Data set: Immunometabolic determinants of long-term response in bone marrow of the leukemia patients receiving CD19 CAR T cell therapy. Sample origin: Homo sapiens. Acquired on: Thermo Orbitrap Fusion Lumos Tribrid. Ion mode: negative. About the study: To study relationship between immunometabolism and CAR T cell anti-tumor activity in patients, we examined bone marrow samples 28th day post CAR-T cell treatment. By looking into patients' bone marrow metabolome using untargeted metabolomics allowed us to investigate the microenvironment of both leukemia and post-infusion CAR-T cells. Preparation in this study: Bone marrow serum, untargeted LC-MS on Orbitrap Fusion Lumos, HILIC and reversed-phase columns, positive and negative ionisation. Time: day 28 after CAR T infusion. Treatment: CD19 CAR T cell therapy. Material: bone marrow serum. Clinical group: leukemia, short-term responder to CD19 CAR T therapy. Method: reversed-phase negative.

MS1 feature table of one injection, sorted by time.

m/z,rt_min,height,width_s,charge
343.8531,10.36,3.2e5,21,-
104.9289,10.37,2.5e5,16,-
307.0189,10.37,2.5e5,6,-
249.1496,10.38,1.5e6,3,-
319.2644,10.38,6.0e5,2,-
639.0284,10.38,2.5e5,18,-
567.0080,10.38,2.4e5,9,-
505.3537,10.39,8.8e5,4,-
389.2697,10.39,4.5e5,13,-
441.0367,10.39,2.7e5,12,-
458.9897,10.39,2.4e5,11,-
461.3278,10.40,7.2e5,9,-
351.2541,10.40,2.5e5,5,-
393.8357,10.41,2.8e5,9,-
159.0663,10.41,2.2e5,10,-
439.3435,10.42,3.0e5,7,-
870.5480,10.42,2.9e5,9,-
194.9883,10.42,2.4e5,5,-
525.0560,10.42,2.4e5,6,-
190.9936,10.42,2.4e5,8,-
858.6158,10.42,2.3e5,5,-
537.4164,10.43,1.5e6,2,-
193.9267,10.43,1.2e6,87,-
178.2995,10.43,4.6e5,5,-
558.3334,10.43,3.1e5,14,-
617.0257,10.43,3.0e5,3,-
716.2931,10.43,2.5e5,4,-
878.5907,10.43,2.1e5,5,-
425.3278,10.44,4.8e5,8,-
743.5433,10.44,4.5e5,63,-
636.3504,10.44,4.1e5,12,-
364.9858,10.44,2.4e5,12,-
675.0465,10.44,2.4e5,8,-
579.0081,10.44,2.0e5,5,-
342.8552,10.45,7.2e5,56,-
309.1016,10.45,5.5e5,22,-
261.9140,10.45,3.8e5,86,-
571.0210,10.45,3.1e5,16,-
366.9830,10.45,2.7e5,19,-
790.5404,10.45,2.4e5,4,-
717.2929,10.45,2.4e5,4,-
129.9363,10.45,2.3e5,5,-
448.9869,10.45,2.2e5,8,-
149.9369,10.46,1.0e6,82,-
391.8399,10.46,5.4e5,40,-
591.3500,10.46,3.5e5,5,-
409.0302,10.46,2.6e5,20,-
491.3743,10.48,4.5e5,2,-
508.3233,10.49,4.7e5,14,-
527.3955,10.50,6.1e5,2,-
369.3009,10.50,4.4e5,5,-
553.3267,10.51,1.4e6,16,-
392.8379,10.51,4.9e5,52,-
122.9852,10.51,4.7e5,13,-
575.3083,10.51,3.4e5,11,-
524.9991,10.51,2.6e5,23,-
443.0338,10.51,2.5e5,9,-
768.5516,10.51,2.5e5,2,-
551.0148,10.51,2.4e5,6,-
293.1792,10.52,2.8e5,15,-
507.2238,10.53,1.1e6,8,-
306.9826,10.53,2.6e5,5,-
557.0052,10.53,2.2e5,6,-
377.2697,10.54,5.6e5,2,-
353.2698,10.54,4.7e5,3,-
493.0496,10.54,2.9e5,31,-
609.0180,10.54,2.3e5,5,-
573.0374,10.54,2.2e5,4,-
388.9857,10.55,2.8e5,4,-
132.8678,10.55,2.7e5,5,-
492.9935,10.55,2.4e5,3,-
489.3588,10.56,9.3e5,3,-
516.0217,10.56,6.8e5,2,-
464.3466,10.56,5.6e5,15,-
508.2272,10.56,3.9e5,6,-
533.0245,10.56,3.6e5,36,-
591.0280,10.56,2.9e5,12,-
665.0432,10.56,2.4e5,5,-
342.9828,10.57,2.7e5,33,-
173.0030,10.57,2.4e5,17,-
693.0370,10.57,2.3e5,5,-
647.0515,10.58,2.7e5,7,-
449.3278,10.59,4.6e5,4,-
409.2964,10.60,4.3e5,2,-
552.3313,10.60,4.3e5,9,-
487.3425,10.60,3.7e5,8,-
325.1845,10.60,2.7e5,8,-
675.0466,10.60,2.6e5,4,-
462.2996,10.61,5.8e5,4,-
571.0218,10.62,2.5e5,6,-
833.6070,10.62,2.4e5,5,-
417.3015,10.63,1.4e6,3,-
178.2968,10.63,6.8e5,16,-
554.3286,10.63,5.3e5,17,-
870.5479,10.63,4.4e5,24,-
479.3377,10.63,3.6e5,4,-
363.0261,10.63,3.0e5,50,-
273.1342,10.63,2.8e5,17,-
421.0297,10.63,2.6e5,4,-
553.4114,10.63,2.5e5,7,-
614.3472,10.64,1.1e6,8,1
531.0467,10.64,2.9e5,4,-
547.0022,10.64,2.7e5,11,-
951.4910,10.64,2.6e5,4,-
975.4908,10.64,2.5e5,5,-
306.9824,10.65,2.6e5,8,-
147.9212,10.66,1.1e6,81,-
132.8678,10.67,2.3e5,3,-
467.3744,10.68,9.4e5,7,-
277.0100,10.68,2.8e5,19,-
437.3278,10.69,1.5e6,3,1
412.9870,10.69,3.3e5,18,-
521.0437,10.69,3.1e5,13,-
503.0341,10.69,3.1e5,9,-
609.0389,10.69,3.1e5,11,-
441.0366,10.69,2.9e5,7,-
422.9902,10.69,2.7e5,16,-
492.9929,10.69,2.6e5,6,-
200.9980,10.69,2.4e5,8,-
469.3537,10.70,8.6e5,4,-
371.1898,10.70,3.5e5,14,-
127.0012,10.70,2.5e5,5,-
742.5399,10.71,9.7e5,80,-
792.5326,10.71,2.6e5,7,-
550.9958,10.71,2.6e5,4,-
159.0663,10.71,2.5e5,5,-
451.3434,10.72,9.2e5,10,-
537.4161,10.72,4.5e5,13,-
525.0561,10.72,3.1e5,16,-
154.9926,10.72,2.9e5,7,-
328.9858,10.72,2.8e5,13,-
492.3779,10.75,3.2e5,2,-
587.0355,10.75,3.0e5,7,-
581.0447,10.76,2.4e5,8,-
548.9993,10.77,3.0e5,6,-
553.0315,10.77,2.7e5,3,-
366.9832,10.77,2.6e5,8,-
393.3012,10.78,8.7e5,4,-
571.0411,10.78,3.0e5,15,-
658.3348,10.78,2.5e5,3,-
515.3743,10.80,1.1e6,3,-
369.1740,10.82,1.4e6,20,1
210.9996,10.82,3.8e5,73,-
421.0303,10.82,3.5e5,6,-
657.0560,10.82,3.4e5,6,-
551.0152,10.82,3.2e5,8,-
575.0349,10.82,2.7e5,7,-
525.0372,10.83,3.0e5,19,-
541.0506,10.83,2.8e5,5,-
228.9942,10.84,2.6e5,4,-
571.0021,10.84,2.5e5,7,-
621.0384,10.85,3.3e5,8,-
366.9828,10.85,3.1e5,4,-
407.0334,10.85,2.4e5,8,-
294.9821,10.87,2.7e5,8,-
485.3850,10.88,7.8e5,2,-
388.9858,10.88,3.6e5,5,-
221.0040,10.88,3.4e5,14,-
224.9982,10.88,3.3e5,5,-
233.0041,10.89,3.0e5,21,-
173.0030,10.89,3.0e5,13,-
306.9824,10.89,2.7e5,6,-
414.9841,10.90,2.6e5,3,-
448.9867,10.91,3.0e5,14,-
451.1641,10.92,7.9e5,2,-
591.0280,10.92,4.5e5,22,-
639.0290,10.92,3.3e5,6,-
243.0062,10.92,2.9e5,6,-
510.2533,10.93,6.9e5,27,-
675.0466,10.93,4.8e5,7,-
550.9958,10.93,4.2e5,12,-
277.0100,10.93,3.2e5,7,-
191.0136,10.93,3.2e5,6,-
507.3692,10.94,6.9e5,7,-
257.0043,10.95,4.0e5,41,-
627.0292,10.95,3.5e5,13,-
497.0615,10.95,3.0e5,5,-
480.3098,10.95,1.5e6,13,1
433.3329,10.95,6.0e5,4,-
553.4115,10.95,4.1e5,3,-
206.9884,10.95,3.7e5,37,-
330.9824,10.95,3.4e5,6,-
307.0189,10.95,3.4e5,34,-
128.9967,10.95,3.3e5,35,-
212.9978,10.96,4.0e5,34,-
231.0055,10.96,3.7e5,40,-
593.0057,10.96,2.6e5,6,-
449.0435,10.97,4.4e5,41,-
647.0161,10.97,4.1e5,3,-
130.9925,10.97,4.0e5,36,-
597.0557,10.97,3.9e5,13,-
412.9869,10.97,3.6e5,10,-
200.9979,10.97,3.3e5,7,-
285.0164,10.98,3.7e5,13,-
639.0293,10.98,3.5e5,7,-
233.0042,11.00,3.8e5,7,-
204.9893,11.00,3.6e5,37,-
609.0180,11.00,3.4e5,7,-
514.9959,11.00,3.4e5,17,-
615.0088,11.01,5.2e5,10,-
